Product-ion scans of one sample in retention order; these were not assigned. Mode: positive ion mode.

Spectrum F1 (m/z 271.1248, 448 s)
<pre>
271.1245 10000,
231.9215 1108,
201.0457 768,
168.0067 385,
229.9222 346,
183.0351 315,
240.2326 302,
140.9909 244,
253.1588 231,
105.0335 228,
230.9284 207,
128.9529 191,
109.1014 186,
253.1222 163
</pre>

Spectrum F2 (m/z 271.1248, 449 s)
<pre>
253.1434 10000,
235.0884 4181,
211.0295 2496,
229.0751 2240,
240.2588 1592,
254.1433 1466,
201.0453 1327,
128.9486 1225,
243.2173 1174,
205.2228 1105,
239.2635 1019,
227.2020 908,
225.9921 692,
185.1469 655
</pre>

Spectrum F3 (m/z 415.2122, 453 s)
<pre>
119.0393 10000,
295.0736 3564,
397.2646 1438,
279.0885 1265,
415.2171 1061,
277.1190 944,
126.9748 802,
133.0618 489,
247.0983 436,
293.1599 412,
355.1833 368
</pre>

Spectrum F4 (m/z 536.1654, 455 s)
<pre>
299.0612 10000,
281.0506 7378,
149.0446 5708,
415.0361 3872,
344.9759 2432,
167.0553 1497,
359.0277 1295,
223.0632 1174,
221.0839 1106,
341.0176 864,
239.0947 530,
326.9655 460,
225.0426 455
</pre>

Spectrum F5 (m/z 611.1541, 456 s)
<pre>
611.1564 10000,
423.0001 8633,
555.0939 8267,
356.0707 3171,
355.0698 2395,
147.1167 999,
285.0095 888,
221.0842 861,
163.0155 718,
286.0100 649,
149.0447 625,
499.0325 598,
239.0468 596,
299.0611 567
</pre>

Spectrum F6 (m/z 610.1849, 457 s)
<pre>
355.0696 10000,
285.0091 5195,
221.0839 3210,
299.0614 2742,
149.0447 2101,
281.0503 1908,
239.0943 1588,
400.9841 1049,
344.9768 964,
415.0365 911,
418.9942 839,
266.9990 594,
167.0551 562
</pre>

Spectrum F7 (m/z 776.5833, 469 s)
<pre>
591.5013 10000,
647.2648 2842,
758.4630 2178,
746.9427 1654,
759.4586 1494,
732.0205 1378,
648.1832 971,
592.1668 941,
441.9716 905,
703.1571 818,
729.6075 756,
631.1722 737,
311.9545 712,
589.7560 695
</pre>

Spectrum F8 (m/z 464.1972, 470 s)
<pre>
171.1383 10000,
391.1051 6577,
408.1055 5820,
447.1665 5605,
352.0222 4336,
407.1022 3174,
379.1490 3000,
184.8881 2791,
406.0166 2319,
183.0680 1532
</pre>

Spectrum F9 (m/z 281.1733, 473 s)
<pre>
263.1066 10000,
245.1837 1517,
135.0695 970,
249.1427 774,
221.0359 763,
253.2285 751,
169.0406 667,
224.9280 585,
207.2256 555,
235.2602 468,
161.0547 441,
149.1483 343
</pre>

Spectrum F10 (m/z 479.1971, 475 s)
<pre>
423.1605 10000,
449.1938 5444,
369.1524 1810,
393.1948 600,
461.1297 395,
424.2159 347
</pre>

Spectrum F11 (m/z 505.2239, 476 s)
<pre>
487.2245 10000,
488.1705 6391,
461.1283 3461,
470.4762 3162,
445.3568 3132,
365.0023 3069,
447.4133 2857,
469.4310 2440,
449.2841 2292,
283.1637 2049,
489.1500 1861,
415.0900 1777,
386.1017 1679,
417.1988 1589
</pre>

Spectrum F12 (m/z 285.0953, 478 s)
<pre>
267.1109 10000,
239.2384 8569,
268.2633 3340,
229.0294 3010,
257.1943 2466,
222.7575 1930,
269.1119 1903,
225.2070 1894,
243.2399 1738,
211.1081 1562,
227.1479 1137,
226.1739 1076,
178.0327 1032,
215.0624 923
</pre>

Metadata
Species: Homo sapiens
MS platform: LTQ Orbitrap Velos
Extract: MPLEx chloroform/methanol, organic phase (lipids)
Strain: Calu-3
Material: cultured lung cells, lipid extract
Method: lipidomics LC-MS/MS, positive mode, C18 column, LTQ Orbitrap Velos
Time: 12 h
Treatment: mock infection
Study: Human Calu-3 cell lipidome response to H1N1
